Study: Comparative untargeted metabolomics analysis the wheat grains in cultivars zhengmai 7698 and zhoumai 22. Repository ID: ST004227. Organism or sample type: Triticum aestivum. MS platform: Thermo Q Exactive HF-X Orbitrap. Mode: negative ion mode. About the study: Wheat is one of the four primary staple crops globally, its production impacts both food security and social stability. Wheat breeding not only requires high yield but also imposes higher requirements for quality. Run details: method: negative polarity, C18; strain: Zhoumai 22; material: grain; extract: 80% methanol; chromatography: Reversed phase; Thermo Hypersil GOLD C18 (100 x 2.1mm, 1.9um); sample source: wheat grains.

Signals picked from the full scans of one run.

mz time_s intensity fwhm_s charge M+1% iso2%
133.0498 31 2.2e7 1 - - -
161.0813 31 1.5e7 1 - - -
117.0547 31 1.3e7 1 - - -
131.0705 31 1.1e7 1 - - -
207.0508 31 1.1e7 4 1 7 -
163.0606 31 1.1e7 1 - - -
134.8644 31 2.2e7 6 - - -
161.0448 31 1.8e7 4 1 6 5
132.8669 31 2.0e7 11 - - -
112.9846 31 1.6e7 3 - - -
160.9761 32 1.6e7 3 1 4 -
174.9555 32 1.8e8 3 1 3 1
304.9143 32 3.5e7 3 1 6 2
242.9436 32 2.3e7 3 1 5 2
116.9274 32 2.0e7 3 - - -
178.9771 32 1.1e7 3 1 3 59
146.9603 32 1.1e7 3 1 3 -
164.9266 32 1.0e7 3 - - -
112.9845 37 1.4e7 4 - - -
112.9845 39 1.5e7 2 - - -
112.9845 41 1.5e7 3 - - -
121.0284 45 2.2e7 26 - - -
112.9845 52 1.6e7 12 - - -
112.9845 56 1.6e7 3 - - -
112.9845 59 1.6e7 6 1 3 -
121.0284 61 2.2e7 17 1 8 -
116.9274 61 2.2e7 1 - - -
235.9260 61 1.3e7 3 - - -
160.8412 65 1.0e7 2 - - -
158.9776 66 2.3e8 3 - - -
226.9657 67 1.3e7 8 1 13 13
148.9488 67 1.0e7 7 1 14 48
130.9825 68 3.9e7 7 1 2 -
262.9301 68 1.6e7 6 1 27 60
502.9180 69 1.1e7 4 1 41 22
272.9590 69 2.7e8 5 1 30 27
158.9777 69 2.7e8 5 1 12 15
386.9394 69 6.9e7 4 - - -
387.9406 69 3.1e7 4 - - -
388.9368 69 2.9e7 4 1 30 12
307.9071 69 2.1e7 5 - - -
500.9198 69 1.7e7 4 - - -
501.9211 69 1.0e7 4 - - -
288.9365 70 3.5e7 5 1 16 14
402.9167 70 2.1e7 3 1 30 25
242.9397 71 2.9e7 3 1 12 20
440.8819 71 2.3e7 2 - - -
128.9584 72 8.2e7 2 - - -
410.8629 72 3.8e7 3 1 18 35
326.9014 72 3.0e7 3 1 16 26
364.8697 73 1.6e7 3 1 6 22
532.7927 73 1.4e7 3 1 7 37
448.8313 73 1.2e7 3 1 7 28
616.7543 73 1.1e7 3 1 9 48
700.7161 73 1.1e7 3 1 12 51
280.9084 73 1.1e7 3 - - -
784.6775 73 1.0e7 3 1 18 60
128.9585 73 1.6e8 3 1 3 8
380.8439 73 8.2e7 3 1 6 28
296.8823 73 7.9e7 3 1 4 22
464.8051 73 5.4e7 3 1 7 34
548.7669 73 4.7e7 3 1 8 47
632.7284 73 3.6e7 3 1 10 54
716.6900 73 3.1e7 3 1 15 60
800.6515 73 2.7e7 3 1 22 69
884.6128 73 1.9e7 3 1 31 78
212.9205 73 1.8e7 4 1 3 15
387.1148 75 3.3e7 3 1 13 -
471.0761 75 1.9e7 3 1 17 -
370.8151 75 1.8e7 2 - - -
286.8538 75 1.6e7 2 - - -
538.7381 75 1.0e7 2 - - -
372.8125 75 1.0e7 2 - - -
341.1091 75 8.2e7 3 1 14 4
173.1037 75 3.8e7 5 1 6 -
118.9297 75 2.1e7 2 - - -
215.0073 75 1.5e7 2 - - -
110.8979 76 3.5e7 2 - - -
154.0614 76 3.0e7 4 1 7 -
131.0452 76 2.9e8 3 1 5 1
108.9008 76 5.1e7 3 - - -
113.0345 76 2.9e7 3 1 5 -
204.9784 76 2.5e7 4 1 5 39
332.6972 76 2.1e7 2 - - -
114.0185 76 1.8e7 3 - - -
334.6944 76 1.7e7 2 - - -
330.6999 76 1.2e7 2 - - -
258.7643 76 1.1e7 3 - - -
451.0184 77 2.5e7 4 1 13 75
172.8986 77 1.0e7 4 - - -
160.8412 78 5.5e7 3 1 2 93
145.0609 78 4.5e7 3 1 6 -
170.9014 78 2.8e7 5 - - -
164.8353 78 1.7e7 3 - - -
132.0291 78 1.8e8 4 1 4 1
197.8074 78 9.0e7 3 1 2 46
195.8104 78 6.8e7 3 1 2 -
214.0482 78 3.2e7 4 1 6 -
333.0594 78 3.0e7 8 1 12 3
305.0645 78 2.9e7 4 1 13 33
168.0422 78 2.3e7 4 1 6 -
275.0540 78 2.2e7 4 1 8 34
241.0927 78 1.0e7 4 - - -
253.0564 78 1.0e7 4 - - -
242.0797 79 3.2e8 3 1 8 1
217.0479 79 1.9e8 3 1 6 32
292.0723 79 7.2e7 3 1 9 32
354.0725 79 4.1e7 3 1 8 -
195.0504 79 5.8e8 3 1 6 1
146.0449 79 2.8e8 3 1 6 -
209.0297 79 1.3e8 2 1 7 2
239.0770 79 1.3e8 3 1 9 1
215.0323 79 1.1e8 3 1 7 33
245.0430 79 9.1e7 4 1 7 3
168.0327 79 6.8e7 2 1 4 5
181.0710 79 4.6e7 4 1 6 -
187.0372 79 3.8e7 2 - - -
128.0342 79 3.1e7 3 - - -
152.9949 79 3.0e7 3 - - -
237.0613 79 2.1e7 3 1 10 -
189.0343 79 1.5e7 2 - - -
302.1010 79 1.2e7 4 1 12 -
193.0348 79 1.1e7 4 - - -
165.0396 80 7.4e8 2 1 6 1
451.1223 80 3.4e7 2 1 15 28
135.0288 80 2.6e7 4 - - -
152.0474 80 2.0e7 2 - - -
357.1039 80 1.5e7 3 1 14 -
615.0684 80 1.0e7 1 - - -
439.0863 80 8.2e7 14 1 14 4
157.0358 80 3.4e7 2 - - -
151.0602 80 1.7e7 10 - - -
796.2414 80 1.5e7 2 1 29 34
613.0711 80 1.3e7 2 - - -
634.1889 80 1.1e7 2 1 20 32
223.0455 81 6.5e7 10 1 9 -
507.1565 81 3.2e7 3 1 20 -
404.1043 81 3.0e7 6 1 12 -
488.1619 81 1.7e7 2 1 18 -
863.2438 81 1.3e7 10 1 32 35
704.1925 81 1.3e7 10 1 28 -
377.0856 81 1.7e9 5 1 14 32
539.1386 81 1.4e9 10 1 21 35
267.0721 81 7.3e7 11 1 10 2
236.0772 81 2.5e7 9 1 13 -
209.0661 82 1.0e8 9 1 7 1
179.0553 82 5.2e7 11 1 6 -
135.0173 82 1.1e7 9 - - -
297.0825 82 1.0e7 10 - - -
701.1915 83 1.3e8 10 1 28 36
719.2020 83 3.3e7 7 1 22 30
661.1760 83 2.4e7 10 - - -
609.1887 83 2.3e7 11 - - -
1045.3071 83 2.1e7 11 1 39 -
650.2151 83 1.0e7 12 - - -
115.0025 83 6.1e7 17 1 5 -
881.2548 83 2.6e7 10 1 35 38
1044.3108 83 2.0e7 10 - - -
129.0181 83 2.0e7 4 1 9 -
133.0131 84 9.8e8 25 1 5 -
191.0190 84 9.1e8 7 1 7 1
111.0075 84 5.4e7 5 1 7 -
149.0445 84 2.1e7 12 - - -
475.1302 84 6.7e7 11 1 21 -
173.0083 84 2.3e7 8 1 7 -
346.0555 84 1.6e7 12 - - -
147.0288 84 1.5e7 8 - - -
295.1032 84 1.3e7 11 1 13 -
1053.3360 84 1.2e7 6 1 46 23
205.0348 84 1.2e7 11 - - -
891.2838 84 1.1e7 7 1 30 16
207.0504 84 1.1e7 13 - - -
503.1619 85 1.1e9 12 1 21 5
341.1087 85 1.1e9 13 1 13 3
549.1672 85 7.5e8 10 1 21 5
387.1143 85 5.8e8 11 1 15 3
1007.3307 85 2.6e8 9 1 40 14
845.2782 85 1.9e8 10 1 33 11
683.2253 85 1.7e8 11 1 26 8
665.2148 85 1.5e8 11 1 28 8
711.2203 85 7.4e7 10 1 29 24
306.0764 85 6.5e7 14 - - -
1043.3073 85 5.2e7 10 - - -
625.1985 85 4.9e7 10 1 28 7
1169.3831 85 4.6e7 9 1 55 16
771.2414 85 3.0e7 10 1 35 13
603.1780 85 2.2e7 11 1 23 -
566.1573 85 2.1e7 9 1 18 -
827.2678 85 2.0e7 11 1 35 13
638.1870 85 1.9e7 21 1 37 -
989.3202 85 1.4e7 9 1 43 18
619.1728 85 1.3e7 11 1 28 -
605.1931 85 1.1e7 11 1 29 -
632.2044 85 2.1e7 7 1 25 -
470.1511 85 1.5e7 7 1 15 -
429.1247 85 1.3e7 10 1 23 -
591.1779 86 1.4e7 9 1 31 -
637.1835 87 7.2e7 21 - - -
602.1412 87 2.3e7 18 1 26 -
341.0845 87 1.1e7 13 - - -
